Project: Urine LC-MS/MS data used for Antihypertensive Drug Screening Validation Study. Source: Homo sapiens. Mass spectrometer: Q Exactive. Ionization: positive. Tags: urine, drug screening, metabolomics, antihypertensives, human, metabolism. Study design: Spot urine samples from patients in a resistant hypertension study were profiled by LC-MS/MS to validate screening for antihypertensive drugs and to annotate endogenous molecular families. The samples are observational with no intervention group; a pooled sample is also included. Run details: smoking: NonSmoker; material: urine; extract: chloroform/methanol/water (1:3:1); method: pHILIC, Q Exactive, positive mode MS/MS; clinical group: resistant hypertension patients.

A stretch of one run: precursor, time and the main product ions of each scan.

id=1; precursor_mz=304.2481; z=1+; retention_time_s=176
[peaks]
mz:53.0026 ab:4.2
mz:55.0547 ab:11.0
mz:69.0700 ab:68.8
mz:91.0543 ab:5.8
mz:111.1164 ab:100.0
mz:199.1686 ab:13.5

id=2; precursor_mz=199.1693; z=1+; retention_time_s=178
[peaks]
mz:53.0026 ab:11.5
mz:55.0547 ab:17.4
mz:69.0699 ab:100.0
mz:111.1174 ab:62.1
mz:158.1530 ab:6.6

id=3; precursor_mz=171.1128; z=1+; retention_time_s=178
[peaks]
mz:55.0542 ab:9.2
mz:57.0573 ab:12.6
mz:72.0445 ab:26.8
mz:84.0809 ab:8.2
mz:89.0707 ab:10.7
mz:108.0804 ab:9.8
mz:125.1076 ab:100.0
mz:154.0866 ab:4.6
mz:171.1132 ab:82.1

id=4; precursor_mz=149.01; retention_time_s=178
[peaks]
mz:62.9293 ab:48.5
mz:73.0649 ab:4.1
mz:121.9667 ab:10.6
mz:125.9975 ab:100.0
mz:149.0137 ab:22.7

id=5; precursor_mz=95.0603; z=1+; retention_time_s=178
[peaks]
mz:53.9977 ab:100.0
mz:54.0343 ab:78.9
mz:95.0599 ab:23.5

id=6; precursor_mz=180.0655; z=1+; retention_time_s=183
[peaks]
mz:53.0389 ab:4.3
mz:56.9651 ab:100.0
mz:97.9910 ab:5.6
mz:105.0332 ab:39.7
mz:116.0022 ab:14.5

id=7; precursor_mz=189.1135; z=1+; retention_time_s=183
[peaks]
mz:62.9818 ab:21.3
mz:64.9273 ab:8.3
mz:66.0340 ab:49.2
mz:106.9259 ab:4.1
mz:107.0602 ab:100.0
mz:148.0863 ab:44.3
mz:189.1123 ab:87.5

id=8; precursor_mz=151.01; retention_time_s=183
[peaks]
mz:64.9275 ab:49.3
mz:89.0595 ab:5.6
mz:127.9956 ab:100.0
mz:151.0113 ab:19.0

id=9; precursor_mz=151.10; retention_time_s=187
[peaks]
mz:64.9274 ab:65.0
mz:89.0595 ab:24.7
mz:110.8933 ab:4.5
mz:123.9648 ab:7.3
mz:127.9955 ab:100.0

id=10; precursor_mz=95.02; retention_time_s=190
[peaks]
mz:53.9977 ab:100.0
mz:54.0342 ab:73.1

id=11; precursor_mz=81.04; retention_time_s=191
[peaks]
mz:53.9977 ab:38.0
mz:54.0342 ab:100.0

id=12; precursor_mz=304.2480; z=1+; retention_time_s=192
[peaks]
mz:53.0026 ab:4.2
mz:55.0547 ab:9.0
mz:69.0700 ab:59.2
mz:91.0542 ab:5.0
mz:111.1163 ab:100.0
mz:199.1681 ab:14.1

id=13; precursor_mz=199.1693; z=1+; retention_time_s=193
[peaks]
mz:53.0023 ab:10.3
mz:55.0548 ab:18.6
mz:69.0700 ab:100.0
mz:111.1165 ab:69.9
mz:158.1549 ab:6.2

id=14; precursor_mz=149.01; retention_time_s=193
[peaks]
mz:62.9293 ab:52.8
mz:73.0649 ab:7.5
mz:121.9667 ab:9.7
mz:125.9975 ab:100.0
mz:149.0138 ab:25.0

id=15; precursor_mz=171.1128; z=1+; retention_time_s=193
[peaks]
mz:55.0546 ab:10.9
mz:57.0573 ab:7.0
mz:72.0445 ab:26.3
mz:84.0809 ab:10.2
mz:89.0707 ab:12.1
mz:108.0804 ab:10.7
mz:112.0757 ab:4.3
mz:125.1075 ab:100.0
mz:171.1132 ab:85.7

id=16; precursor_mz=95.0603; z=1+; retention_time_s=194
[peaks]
mz:53.9977 ab:100.0
mz:54.0342 ab:70.5
mz:95.0600 ab:20.0

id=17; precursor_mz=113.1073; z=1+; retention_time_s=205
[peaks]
mz:53.0388 ab:4.6
mz:58.0654 ab:13.6
mz:70.0655 ab:100.0
mz:72.0809 ab:6.5
mz:81.0571 ab:5.3
mz:95.0610 ab:10.0
mz:96.0808 ab:55.1
mz:113.1068 ab:34.7

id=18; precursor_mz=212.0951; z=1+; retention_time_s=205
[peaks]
mz:53.0022 ab:1.9
mz:58.0652 ab:13.5
mz:59.0493 ab:2.3
mz:70.0648 ab:0.9
mz:72.0805 ab:11.5
mz:88.0754 ab:3.8
mz:90.0914 ab:7.1
mz:123.0110 ab:11.0
mz:168.0686 ab:3.5
mz:212.0957 ab:100.0

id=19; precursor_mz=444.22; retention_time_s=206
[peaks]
mz:152.0621 ab:12.5
mz:180.0792 ab:15.7
mz:181.0851 ab:18.6
mz:191.0685 ab:17.4
mz:205.0772 ab:16.6
mz:206.0805 ab:24.2
mz:207.0914 ab:92.9
mz:208.0956 ab:100.0
mz:210.1320 ab:11.6
mz:444.2226 ab:13.8

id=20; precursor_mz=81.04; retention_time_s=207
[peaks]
mz:53.9977 ab:38.0
mz:54.0343 ab:100.0

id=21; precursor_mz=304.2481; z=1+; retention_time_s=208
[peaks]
mz:53.0022 ab:4.0
mz:55.0544 ab:10.1
mz:69.0700 ab:77.7
mz:111.1164 ab:100.0
mz:199.1687 ab:11.6

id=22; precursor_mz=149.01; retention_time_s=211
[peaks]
mz:59.0493 ab:6.6
mz:62.9294 ab:47.9
mz:65.0386 ab:4.6
mz:121.9667 ab:4.6
mz:125.9974 ab:100.0

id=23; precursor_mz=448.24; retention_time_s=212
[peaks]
mz:84.0810 ab:23.7
mz:181.0860 ab:15.6
mz:191.0685 ab:18.2
mz:206.0801 ab:17.6
mz:207.0907 ab:39.2
mz:208.0961 ab:100.0
mz:209.0987 ab:58.8
mz:210.1031 ab:19.7
mz:213.1520 ab:15.3
mz:448.2449 ab:19.2

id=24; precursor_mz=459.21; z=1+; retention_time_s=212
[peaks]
mz:152.0620 ab:15.6
mz:165.0696 ab:8.8
mz:180.0810 ab:22.9
mz:190.0655 ab:17.1
mz:192.0648 ab:7.6
mz:205.0764 ab:21.0
mz:206.0825 ab:13.4
mz:207.0910 ab:100.0
mz:225.1226 ab:9.8
mz:459.2165 ab:6.8

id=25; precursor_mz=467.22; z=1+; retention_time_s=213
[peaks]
mz:207.0914 ab:5.3
mz:229.0709 ab:4.3
mz:233.1259 ab:6.0
mz:385.9887 ab:4.5
mz:410.1950 ab:14.9
mz:424.1992 ab:21.3
mz:439.2126 ab:100.0
mz:467.2161 ab:75.6

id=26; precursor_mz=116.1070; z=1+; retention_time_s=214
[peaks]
mz:55.0546 ab:9.4
mz:56.0577 ab:8.2
mz:72.0811 ab:100.0
mz:73.0840 ab:28.7
mz:98.0960 ab:30.1
mz:116.1066 ab:26.5

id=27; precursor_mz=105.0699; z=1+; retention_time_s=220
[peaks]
mz:51.0231 ab:4.5
mz:53.0389 ab:12.0
mz:74.9377 ab:4.7
mz:79.0544 ab:31.2
mz:83.9079 ab:4.2
mz:95.0494 ab:5.8
mz:103.0545 ab:22.5
mz:105.0701 ab:100.0

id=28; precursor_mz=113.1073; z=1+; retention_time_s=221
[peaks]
mz:56.0497 ab:6.3
mz:58.0655 ab:12.5
mz:67.0544 ab:13.8
mz:70.0650 ab:100.0
mz:95.0494 ab:6.4
mz:95.0601 ab:12.2
mz:96.0809 ab:52.0
mz:113.1069 ab:39.0

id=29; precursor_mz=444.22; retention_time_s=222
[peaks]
mz:152.0619 ab:17.1
mz:180.0809 ab:18.0
mz:181.0855 ab:19.7
mz:190.0660 ab:12.0
mz:191.0682 ab:13.5
mz:205.0758 ab:19.1
mz:206.0801 ab:25.7
mz:207.0912 ab:92.4
mz:208.0952 ab:100.0
mz:209.1297 ab:12.8

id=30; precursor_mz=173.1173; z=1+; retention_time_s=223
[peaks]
mz:57.0700 ab:6.8
mz:60.0447 ab:4.7
mz:67.0546 ab:32.5
mz:71.0491 ab:5.7
mz:85.0651 ab:75.2
mz:95.0494 ab:10.3
mz:99.0708 ab:4.3
mz:105.0702 ab:5.3
mz:113.0601 ab:100.0
mz:116.1066 ab:4.4

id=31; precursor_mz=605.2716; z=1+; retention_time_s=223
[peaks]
mz:152.0618 ab:20.4
mz:165.0703 ab:59.4
mz:178.0784 ab:25.9
mz:190.0656 ab:60.2
mz:191.0736 ab:40.2
mz:192.0798 ab:100.0
mz:207.0911 ab:28.9
mz:261.1001 ab:28.2
mz:383.1265 ab:20.5
mz:386.2257 ab:34.1

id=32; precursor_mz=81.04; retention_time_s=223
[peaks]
mz:53.9978 ab:29.9
mz:54.0342 ab:100.0

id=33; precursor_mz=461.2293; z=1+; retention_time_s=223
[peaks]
mz:152.0623 ab:10.9
mz:165.0705 ab:7.3
mz:180.0813 ab:17.5
mz:190.0659 ab:15.5
mz:192.0674 ab:7.4
mz:205.0766 ab:19.9
mz:206.0833 ab:12.7
mz:207.0914 ab:100.0
mz:227.1397 ab:17.9
mz:461.2303 ab:9.8

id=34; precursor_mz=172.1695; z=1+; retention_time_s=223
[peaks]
mz:53.0026 ab:1.2
mz:57.0701 ab:8.9
mz:60.0448 ab:17.9
mz:62.9288 ab:2.6
mz:74.0964 ab:2.6
mz:107.9505 ab:3.0
mz:116.1067 ab:21.7
mz:130.1587 ab:16.4
mz:154.1229 ab:1.5
mz:172.1692 ab:100.0

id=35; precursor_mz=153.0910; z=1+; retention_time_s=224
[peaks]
mz:55.0178 ab:6.5
mz:55.0542 ab:6.1
mz:91.0543 ab:9.0
mz:93.0700 ab:24.9
mz:95.0486 ab:8.9
mz:111.0808 ab:100.0
mz:153.0919 ab:18.5

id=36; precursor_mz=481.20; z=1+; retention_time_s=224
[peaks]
mz:100.0754 ab:8.8
mz:207.0915 ab:8.4
mz:212.1281 ab:6.4
mz:247.1040 ab:9.9
mz:300.0591 ab:6.3
mz:363.1142 ab:7.0
mz:424.1827 ab:12.5
mz:438.1753 ab:22.9
mz:451.9955 ab:6.1
mz:453.1924 ab:100.0

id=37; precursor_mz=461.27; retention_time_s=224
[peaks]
mz:152.0624 ab:12.2
mz:165.0707 ab:8.1
mz:180.0814 ab:20.0
mz:190.0661 ab:16.7
mz:191.0746 ab:5.2
mz:192.0674 ab:6.7
mz:205.0768 ab:21.4
mz:206.0833 ab:12.5
mz:207.0914 ab:100.0
mz:227.1398 ab:17.8

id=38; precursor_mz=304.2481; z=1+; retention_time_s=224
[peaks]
mz:53.0026 ab:5.4
mz:55.0547 ab:10.2
mz:69.0699 ab:72.8
mz:111.1173 ab:100.0
mz:199.1683 ab:12.5

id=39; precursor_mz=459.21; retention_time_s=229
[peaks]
mz:152.0623 ab:12.6
mz:165.0704 ab:6.8
mz:178.0653 ab:5.3
mz:180.0813 ab:19.7
mz:190.0659 ab:14.9
mz:192.0658 ab:5.8
mz:205.0766 ab:20.0
mz:206.0832 ab:12.4
mz:207.0914 ab:100.0
mz:225.1239 ab:8.9

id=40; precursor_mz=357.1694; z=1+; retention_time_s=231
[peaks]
mz:65.0387 ab:10.2
mz:91.0543 ab:34.8
mz:119.0497 ab:100.0

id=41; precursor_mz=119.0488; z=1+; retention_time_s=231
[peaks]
mz:65.0386 ab:27.2
mz:91.0542 ab:100.0
mz:117.0702 ab:5.1
mz:119.0495 ab:36.8

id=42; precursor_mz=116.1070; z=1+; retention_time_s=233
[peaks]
mz:55.0546 ab:12.3
mz:56.0577 ab:4.3
mz:70.0649 ab:7.7
mz:72.0810 ab:100.0
mz:73.0839 ab:21.1
mz:98.0960 ab:19.1
mz:116.1078 ab:15.6

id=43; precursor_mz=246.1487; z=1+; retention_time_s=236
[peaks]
mz:94.0649 ab:33.2
mz:111.0441 ab:100.0
mz:146.0600 ab:21.7
mz:158.0960 ab:10.1
mz:186.0899 ab:15.1
mz:204.1024 ab:19.3
mz:246.1488 ab:18.0

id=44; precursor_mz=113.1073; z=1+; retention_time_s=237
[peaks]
mz:53.0389 ab:5.3
mz:58.0655 ab:10.3
mz:67.0544 ab:5.9
mz:70.0650 ab:100.0
mz:81.0571 ab:5.6
mz:95.0601 ab:10.8
mz:96.0808 ab:51.5
mz:113.1068 ab:35.5

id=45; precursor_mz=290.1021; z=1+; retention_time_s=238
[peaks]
mz:115.0537 ab:100.0
mz:143.0497 ab:22.8
mz:171.0444 ab:10.9
mz:173.0598 ab:5.2
mz:201.0551 ab:87.2

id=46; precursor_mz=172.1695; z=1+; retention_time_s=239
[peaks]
mz:53.0023 ab:1.5
mz:57.0702 ab:8.6
mz:60.0445 ab:19.0
mz:116.1068 ab:19.1
mz:130.1587 ab:15.5
mz:163.0043 ab:0.8
mz:172.1693 ab:100.0

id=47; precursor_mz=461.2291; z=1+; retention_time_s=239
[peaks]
mz:152.0623 ab:10.8
mz:165.0708 ab:6.3
mz:180.0814 ab:17.0
mz:190.0661 ab:13.6
mz:192.0663 ab:7.5
mz:205.0767 ab:18.3
mz:206.0832 ab:11.3
mz:207.0915 ab:100.0
mz:227.1396 ab:10.5
mz:461.2318 ab:6.0

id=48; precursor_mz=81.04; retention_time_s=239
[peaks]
mz:53.9978 ab:38.3
mz:54.0342 ab:100.0

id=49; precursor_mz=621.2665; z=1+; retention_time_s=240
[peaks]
mz:165.0705 ab:80.0
mz:178.0763 ab:25.2
mz:190.0657 ab:72.7
mz:191.0739 ab:40.7
mz:192.0802 ab:100.0
mz:207.0909 ab:36.3
mz:261.1008 ab:31.6
mz:383.1213 ab:24.9
mz:402.2114 ab:24.8
mz:593.2581 ab:23.1

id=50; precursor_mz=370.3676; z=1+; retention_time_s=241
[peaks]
mz:57.0700 ab:5.5
mz:58.0656 ab:47.9
mz:91.0543 ab:3.8
mz:100.1124 ab:72.6
mz:105.0702 ab:6.7
mz:122.8866 ab:3.5
mz:142.1588 ab:56.4
mz:193.1350 ab:4.8
mz:370.3683 ab:100.0

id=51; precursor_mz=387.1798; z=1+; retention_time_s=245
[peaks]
mz:53.0390 ab:7.2
mz:69.0336 ab:5.1
mz:79.0545 ab:10.1
mz:91.0543 ab:12.7
mz:93.0700 ab:9.6
mz:103.0545 ab:8.0
mz:105.0701 ab:100.0
mz:119.0497 ab:16.1
mz:121.0645 ab:9.7

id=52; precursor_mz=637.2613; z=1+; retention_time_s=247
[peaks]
mz:152.0622 ab:22.5
mz:165.0704 ab:80.9
mz:178.0781 ab:38.2
mz:179.0861 ab:19.4
mz:190.0654 ab:49.5
mz:191.0736 ab:42.4
mz:192.0796 ab:100.0
mz:207.0913 ab:32.1
mz:261.1048 ab:23.5
mz:418.2139 ab:22.1

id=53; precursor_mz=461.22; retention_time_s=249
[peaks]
mz:152.0621 ab:12.0
mz:180.0812 ab:20.9
mz:190.0658 ab:19.8
mz:191.0720 ab:12.7
mz:205.0765 ab:19.2
mz:206.0833 ab:13.4
mz:207.0913 ab:100.0
mz:208.0955 ab:18.7
mz:227.1400 ab:11.1
mz:433.2160 ab:9.6

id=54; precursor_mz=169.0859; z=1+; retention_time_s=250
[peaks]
mz:69.0335 ab:36.5
mz:79.0543 ab:14.7
mz:81.0697 ab:24.2
mz:99.0802 ab:14.6
mz:109.0644 ab:52.9
mz:111.0442 ab:100.0
mz:123.0805 ab:52.8
mz:127.0750 ab:51.2
mz:151.0749 ab:16.6
mz:169.0851 ab:66.4

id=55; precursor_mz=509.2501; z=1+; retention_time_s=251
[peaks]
mz:115.0538 ab:35.9
mz:122.0369 ab:4.4
mz:132.0564 ab:10.0
mz:137.0591 ab:21.5
mz:143.0487 ab:14.4
mz:160.0525 ab:12.4
mz:171.0434 ab:4.6
mz:203.0717 ab:44.1
mz:288.1587 ab:100.0
mz:464.1949 ab:11.1

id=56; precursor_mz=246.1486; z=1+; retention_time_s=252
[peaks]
mz:94.0650 ab:39.3
mz:111.0442 ab:100.0
mz:146.0602 ab:13.2
mz:158.0963 ab:4.0
mz:186.0908 ab:20.0
mz:204.1025 ab:15.0
mz:246.1488 ab:18.8

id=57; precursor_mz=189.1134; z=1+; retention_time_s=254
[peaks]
mz:59.0493 ab:5.6
mz:64.9273 ab:4.1
mz:66.0340 ab:39.3
mz:101.0597 ab:23.9
mz:105.0701 ab:4.4
mz:107.0602 ab:100.0
mz:111.0441 ab:16.4
mz:119.0484 ab:4.8
mz:148.0870 ab:41.8
mz:189.1127 ab:74.8

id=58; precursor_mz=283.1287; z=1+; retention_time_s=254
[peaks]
mz:84.0443 ab:39.6
mz:109.0643 ab:100.0
mz:129.0654 ab:4.3
mz:130.0500 ab:28.4
mz:137.0591 ab:37.1
mz:154.0866 ab:13.5

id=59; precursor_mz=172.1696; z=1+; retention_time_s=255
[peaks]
mz:53.0026 ab:1.4
mz:57.0701 ab:9.3
mz:60.0448 ab:17.0
mz:74.0963 ab:1.2
mz:97.0647 ab:1.0
mz:116.1066 ab:19.5
mz:130.1584 ab:13.0
mz:154.1211 ab:0.8
mz:172.1691 ab:100.0

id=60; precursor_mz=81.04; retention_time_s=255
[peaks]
mz:53.9977 ab:36.4
mz:54.0343 ab:100.0

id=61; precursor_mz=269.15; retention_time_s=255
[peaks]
mz:55.0548 ab:13.2
mz:67.0544 ab:33.3
mz:81.0702 ab:18.4
mz:83.0606 ab:16.6
mz:84.0443 ab:100.0
mz:95.0855 ab:69.4
mz:123.0805 ab:40.2
mz:129.0654 ab:20.8
mz:130.0499 ab:68.0
mz:147.0765 ab:37.2

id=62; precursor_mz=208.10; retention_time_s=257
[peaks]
mz:90.0548 ab:8.0
mz:91.0543 ab:29.6
mz:103.0546 ab:25.1
mz:120.0802 ab:100.0
mz:162.0920 ab:10.8
mz:166.0873 ab:17.7

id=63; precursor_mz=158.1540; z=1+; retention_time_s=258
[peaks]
mz:53.0023 ab:1.6
mz:57.0702 ab:17.3
mz:59.0493 ab:6.9
mz:102.0910 ab:37.3
mz:158.1549 ab:100.0

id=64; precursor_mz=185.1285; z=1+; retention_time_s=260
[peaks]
mz:69.0335 ab:5.4
mz:70.0655 ab:12.6
mz:98.0601 ab:56.1
mz:100.0755 ab:4.8
mz:125.1076 ab:17.3
mz:126.0916 ab:100.0
mz:143.1186 ab:8.9
mz:185.1291 ab:21.0

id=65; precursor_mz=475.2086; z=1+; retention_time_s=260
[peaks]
mz:152.0623 ab:12.9
mz:180.0812 ab:18.4
mz:190.0659 ab:40.2
mz:191.0740 ab:14.1
mz:192.0671 ab:9.2
mz:205.0768 ab:14.3
mz:206.0832 ab:8.7
mz:207.0913 ab:100.0
mz:225.1015 ab:15.9
mz:447.2035 ab:17.1

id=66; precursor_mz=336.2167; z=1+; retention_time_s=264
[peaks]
mz:60.0809 ab:5.5
mz:72.0810 ab:7.0
mz:85.0285 ab:100.0
mz:91.0543 ab:9.6
mz:105.0702 ab:10.8
mz:147.1174 ab:9.8
mz:169.0873 ab:7.3
mz:206.0020 ab:4.8
mz:277.1424 ab:12.1
mz:336.2173 ab:44.9

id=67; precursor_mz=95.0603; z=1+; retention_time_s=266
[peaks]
mz:53.9978 ab:100.0
mz:54.0343 ab:68.8
mz:95.0598 ab:16.7

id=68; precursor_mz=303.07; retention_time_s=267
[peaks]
mz:85.0285 ab:100.0
mz:86.0316 ab:31.7
mz:105.1151 ab:4.9
mz:244.1647 ab:12.9

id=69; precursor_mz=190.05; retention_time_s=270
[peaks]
mz:72.0810 ab:5.2
mz:89.0387 ab:21.4
mz:116.0495 ab:27.0
mz:134.0610 ab:4.6
mz:144.1029 ab:4.5
mz:162.0547 ab:100.0
mz:190.0507 ab:43.0

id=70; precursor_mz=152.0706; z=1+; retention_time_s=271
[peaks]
mz:59.0495 ab:39.7
mz:65.0386 ab:31.9
mz:65.0421 ab:5.2
mz:92.0496 ab:7.0
mz:106.0650 ab:7.9
mz:110.0596 ab:100.0
mz:111.0442 ab:20.4
mz:134.0963 ab:8.1
mz:152.0710 ab:80.9

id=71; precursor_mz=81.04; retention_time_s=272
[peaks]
mz:53.9978 ab:31.5
mz:54.0343 ab:100.0

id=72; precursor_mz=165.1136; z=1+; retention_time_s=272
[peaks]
mz:66.0340 ab:35.3
mz:83.0606 ab:10.6
mz:101.0251 ab:4.9
mz:107.0603 ab:100.0
mz:124.0866 ab:64.3
mz:148.0867 ab:58.4
mz:165.1129 ab:35.1

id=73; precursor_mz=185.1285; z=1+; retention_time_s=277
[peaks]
mz:69.0335 ab:5.5
mz:70.0650 ab:14.0
mz:98.0601 ab:55.1
mz:100.0754 ab:5.3
mz:125.1076 ab:19.5
mz:126.0915 ab:100.0
mz:143.1184 ab:10.3
mz:185.1289 ab:21.9

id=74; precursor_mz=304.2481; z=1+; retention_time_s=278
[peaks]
mz:53.0027 ab:6.6
mz:55.0547 ab:15.7
mz:69.0699 ab:78.2
mz:85.0284 ab:32.1
mz:111.1173 ab:100.0
mz:199.1682 ab:14.1

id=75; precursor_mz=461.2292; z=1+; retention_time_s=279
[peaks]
mz:152.0622 ab:13.5
mz:165.0707 ab:4.0
mz:180.0806 ab:21.6
mz:190.0653 ab:19.0
mz:205.0766 ab:19.8
mz:206.0831 ab:14.8
mz:207.0910 ab:100.0
mz:227.1397 ab:10.7
mz:461.2306 ab:8.4

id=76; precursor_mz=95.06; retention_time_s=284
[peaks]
mz:53.9978 ab:100.0
mz:54.0343 ab:74.2
mz:95.0601 ab:17.3

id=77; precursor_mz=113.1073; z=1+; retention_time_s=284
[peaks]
mz:58.0656 ab:9.3
mz:70.0650 ab:100.0
mz:81.0571 ab:5.9
mz:95.0603 ab:11.5
mz:96.0809 ab:54.0
mz:113.1069 ab:31.9

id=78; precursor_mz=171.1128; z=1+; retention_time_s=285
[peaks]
mz:55.0546 ab:6.3
mz:57.0574 ab:10.4
mz:72.0447 ab:13.7
mz:84.0443 ab:6.8
mz:84.0810 ab:9.1
mz:89.0706 ab:5.7
mz:108.0806 ab:10.5
mz:125.1077 ab:100.0
mz:154.0866 ab:6.2
mz:171.1134 ab:97.5

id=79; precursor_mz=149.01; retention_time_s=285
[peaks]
mz:59.0493 ab:4.5
mz:62.9294 ab:46.3
mz:73.0649 ab:5.9
mz:121.9653 ab:4.7
mz:125.9975 ab:100.0
mz:149.0139 ab:17.6

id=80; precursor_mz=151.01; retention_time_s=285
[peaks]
mz:64.9274 ab:47.8
mz:89.0595 ab:42.3
mz:124.1614 ab:6.2
mz:127.9954 ab:100.0
mz:151.0113 ab:23.4

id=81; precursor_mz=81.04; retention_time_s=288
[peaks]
mz:53.9977 ab:35.3
mz:54.0343 ab:100.0

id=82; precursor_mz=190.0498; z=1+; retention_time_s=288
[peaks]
mz:89.0388 ab:18.5
mz:116.0494 ab:22.7
mz:162.0547 ab:100.0
mz:190.0506 ab:38.6

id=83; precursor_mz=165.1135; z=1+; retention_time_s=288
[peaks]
mz:66.0340 ab:37.3
mz:83.0606 ab:9.7
mz:107.0602 ab:100.0
mz:124.0866 ab:55.9
mz:148.0866 ab:65.5
mz:165.1129 ab:28.9

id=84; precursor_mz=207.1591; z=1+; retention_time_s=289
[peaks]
mz:55.0546 ab:15.7
mz:57.0701 ab:35.1
mz:89.0595 ab:100.0
mz:101.0963 ab:13.5
mz:107.0708 ab:6.1
mz:124.0866 ab:14.9
mz:133.0857 ab:14.9
mz:151.0975 ab:14.3
mz:165.1129 ab:20.9
mz:166.0973 ab:6.5

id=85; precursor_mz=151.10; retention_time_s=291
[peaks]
mz:64.9275 ab:63.3
mz:75.9043 ab:5.9
mz:89.0594 ab:45.2
mz:99.9975 ab:5.9
mz:127.9954 ab:100.0

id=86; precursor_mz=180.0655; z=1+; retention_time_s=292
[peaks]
mz:53.0390 ab:19.9
mz:56.9652 ab:14.1
mz:95.0495 ab:5.4
mz:105.0334 ab:100.0

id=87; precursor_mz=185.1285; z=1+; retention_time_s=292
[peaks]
mz:69.0335 ab:5.4
mz:70.0650 ab:14.0
mz:98.0601 ab:51.2
mz:100.0755 ab:6.6
mz:125.1077 ab:17.8
mz:126.0916 ab:100.0
mz:143.1184 ab:8.8
mz:185.1288 ab:21.0

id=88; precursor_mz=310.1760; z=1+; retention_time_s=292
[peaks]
mz:83.0600 ab:6.2
mz:84.0445 ab:67.1
mz:85.0286 ab:22.8
mz:91.0543 ab:42.8
mz:129.0654 ab:13.2
mz:130.0501 ab:100.0
mz:136.0754 ab:12.5
mz:147.0767 ab:8.3
mz:248.0904 ab:7.8
mz:265.1199 ab:13.2

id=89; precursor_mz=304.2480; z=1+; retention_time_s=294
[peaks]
mz:53.0024 ab:5.4
mz:55.0544 ab:10.8
mz:69.0700 ab:68.4
mz:85.0285 ab:7.9
mz:111.1164 ab:100.0
mz:199.1686 ab:13.8

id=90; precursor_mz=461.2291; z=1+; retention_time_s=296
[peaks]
mz:82.0652 ab:4.6
mz:152.0623 ab:12.3
mz:165.0707 ab:6.8
mz:180.0807 ab:20.8
mz:190.0657 ab:16.0
mz:192.0675 ab:8.2
mz:205.0763 ab:22.1
mz:206.0832 ab:9.2
mz:207.0910 ab:100.0
mz:227.1390 ab:16.0

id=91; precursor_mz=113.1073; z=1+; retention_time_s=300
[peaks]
mz:58.0653 ab:10.6
mz:70.0650 ab:100.0
mz:72.0804 ab:6.1
mz:81.0571 ab:5.9
mz:95.0601 ab:12.9
mz:96.0809 ab:59.3
mz:113.1069 ab:35.8

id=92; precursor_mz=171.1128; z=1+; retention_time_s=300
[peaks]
mz:55.0542 ab:5.3
mz:57.0576 ab:8.0
mz:72.0445 ab:11.3
mz:84.0444 ab:4.4
mz:84.0812 ab:9.1
mz:89.0707 ab:4.8
mz:108.0806 ab:9.6
mz:125.1077 ab:100.0
mz:154.0867 ab:4.0
mz:171.1134 ab:86.4

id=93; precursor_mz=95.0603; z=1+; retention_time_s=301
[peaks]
mz:53.9978 ab:100.0
mz:54.0343 ab:62.5
mz:95.0600 ab:20.7

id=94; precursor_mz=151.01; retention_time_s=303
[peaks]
mz:54.9900 ab:4.1
mz:64.9274 ab:49.7
mz:89.0595 ab:35.8
mz:89.1225 ab:5.1
mz:90.9127 ab:4.9
mz:123.9635 ab:10.2
mz:127.9957 ab:100.0
mz:151.0113 ab:9.1

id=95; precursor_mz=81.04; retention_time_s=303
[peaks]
mz:53.9978 ab:32.4
mz:54.0343 ab:100.0

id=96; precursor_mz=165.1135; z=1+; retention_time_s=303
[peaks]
mz:66.0341 ab:36.3
mz:83.0599 ab:7.7
mz:107.0603 ab:100.0
mz:124.0866 ab:68.8
mz:148.0868 ab:57.9
mz:165.1130 ab:32.8

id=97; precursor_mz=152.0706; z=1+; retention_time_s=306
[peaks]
mz:59.0493 ab:19.9
mz:65.0386 ab:16.0
mz:69.0699 ab:7.6
mz:92.0496 ab:6.6
mz:110.0596 ab:100.0
mz:111.0441 ab:17.7
mz:120.0489 ab:4.3
mz:152.0712 ab:55.6

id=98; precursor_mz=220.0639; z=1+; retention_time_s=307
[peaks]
mz:56.0498 ab:39.5
mz:62.9293 ab:23.0
mz:84.0444 ab:47.7
mz:88.0392 ab:100.0
mz:90.0547 ab:8.4
mz:112.0397 ab:5.0
mz:130.0499 ab:100.0
mz:187.8824 ab:46.2
mz:196.8823 ab:20.4
mz:210.8997 ab:10.7

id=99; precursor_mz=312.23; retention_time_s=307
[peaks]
mz:85.0288 ab:20.1
mz:98.9837 ab:100.0
mz:116.9945 ab:4.2
mz:155.0471 ab:5.1

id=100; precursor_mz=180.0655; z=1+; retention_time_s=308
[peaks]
mz:53.0390 ab:19.5
mz:56.9652 ab:22.0
mz:95.0494 ab:5.3
mz:105.0334 ab:100.0

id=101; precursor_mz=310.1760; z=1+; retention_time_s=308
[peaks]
mz:83.0600 ab:6.9
mz:84.0445 ab:65.0
mz:85.0286 ab:32.2
mz:91.0543 ab:44.3
mz:129.0652 ab:14.9
mz:130.0501 ab:100.0
mz:136.0754 ab:12.7
mz:147.0769 ab:13.5
mz:248.0909 ab:7.7
mz:265.1199 ab:13.3

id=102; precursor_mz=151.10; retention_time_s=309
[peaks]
mz:56.9059 ab:5.9
mz:64.9273 ab:56.2
mz:89.0595 ab:33.7
mz:123.9648 ab:7.4
mz:127.9953 ab:100.0

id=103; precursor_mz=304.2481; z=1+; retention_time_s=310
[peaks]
mz:53.0027 ab:5.4
mz:55.0547 ab:14.2
mz:69.0700 ab:80.0
mz:111.1163 ab:100.0
mz:130.0655 ab:6.4
mz:199.1685 ab:12.6

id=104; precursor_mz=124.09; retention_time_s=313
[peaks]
mz:82.9452 ab:13.7
mz:83.0606 ab:14.5
mz:124.0865 ab:100.0

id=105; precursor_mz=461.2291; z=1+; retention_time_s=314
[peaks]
mz:82.0652 ab:4.4
mz:152.0623 ab:13.1
mz:165.0707 ab:6.5
mz:180.0807 ab:16.6
mz:190.0659 ab:17.8
mz:205.0763 ab:17.8
mz:206.0823 ab:12.4
mz:207.0912 ab:100.0
mz:227.1398 ab:9.9
mz:461.2307 ab:6.8

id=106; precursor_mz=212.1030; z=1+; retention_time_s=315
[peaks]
mz:58.0655 ab:23.3
mz:72.0809 ab:20.3
mz:83.0606 ab:26.0
mz:90.0912 ab:14.4
mz:96.0683 ab:24.3
mz:109.0761 ab:47.0
mz:123.0106 ab:18.6
mz:124.0865 ab:100.0
mz:166.0970 ab:24.8
mz:170.0922 ab:23.0

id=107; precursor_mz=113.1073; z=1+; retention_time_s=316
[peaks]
mz:53.0389 ab:5.0
mz:58.0655 ab:13.0
mz:70.0655 ab:100.0
mz:72.0810 ab:7.0
mz:81.0571 ab:6.9
mz:95.0608 ab:13.0
mz:96.0808 ab:60.4
mz:113.1068 ab:34.3

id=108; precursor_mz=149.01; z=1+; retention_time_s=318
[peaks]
mz:59.0493 ab:4.0
mz:62.9293 ab:42.1
mz:73.0649 ab:5.5
mz:121.9666 ab:4.3
mz:125.9976 ab:100.0

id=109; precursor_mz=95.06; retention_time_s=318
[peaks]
mz:53.9978 ab:100.0
mz:54.0343 ab:68.2
mz:95.0600 ab:22.2

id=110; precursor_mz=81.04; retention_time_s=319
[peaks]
mz:53.9977 ab:31.8
mz:54.0342 ab:100.0

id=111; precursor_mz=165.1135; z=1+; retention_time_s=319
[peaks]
mz:66.0341 ab:30.1
mz:83.0599 ab:7.9
mz:107.0603 ab:100.0
mz:124.0866 ab:54.2
mz:148.0868 ab:53.1
mz:165.1128 ab:33.6

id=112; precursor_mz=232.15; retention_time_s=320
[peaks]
mz:60.0809 ab:4.4
mz:85.0285 ab:100.0
mz:133.9344 ab:4.6
mz:173.0814 ab:19.9
mz:232.1524 ab:35.5

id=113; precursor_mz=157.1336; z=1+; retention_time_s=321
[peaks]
mz:70.0654 ab:45.8
mz:72.0810 ab:12.5
mz:96.0808 ab:27.2
mz:113.1078 ab:100.0
mz:114.0910 ab:15.6

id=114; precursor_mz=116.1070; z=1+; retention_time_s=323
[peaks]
mz:55.0542 ab:8.7
mz:56.0577 ab:8.1
mz:70.0649 ab:4.6
mz:72.0811 ab:100.0
mz:73.0838 ab:20.3
mz:98.0960 ab:13.3
mz:116.1066 ab:10.1

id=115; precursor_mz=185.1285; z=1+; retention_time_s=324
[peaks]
mz:69.0334 ab:6.8
mz:70.0654 ab:13.4
mz:98.0600 ab:55.6
mz:100.0753 ab:6.3
mz:125.1076 ab:18.0
mz:126.0915 ab:100.0
mz:143.1184 ab:8.6
mz:185.1289 ab:26.0

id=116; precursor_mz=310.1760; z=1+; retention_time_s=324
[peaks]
mz:83.0599 ab:5.5
mz:84.0445 ab:65.7
mz:85.0286 ab:8.7
mz:91.0543 ab:44.3
mz:129.0654 ab:12.9
mz:130.0501 ab:100.0
mz:136.0754 ab:12.0
mz:147.0768 ab:10.1
mz:248.0902 ab:6.3
mz:265.1192 ab:12.2

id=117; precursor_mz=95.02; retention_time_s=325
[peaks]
mz:53.9977 ab:100.0
mz:54.0342 ab:92.1
mz:68.0496 ab:7.7

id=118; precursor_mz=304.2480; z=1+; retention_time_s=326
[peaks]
mz:53.0026 ab:6.1
mz:55.0548 ab:10.2
mz:69.0699 ab:80.4
mz:85.0285 ab:5.7
mz:111.1163 ab:100.0
mz:130.0654 ab:7.0
mz:199.1685 ab:11.6
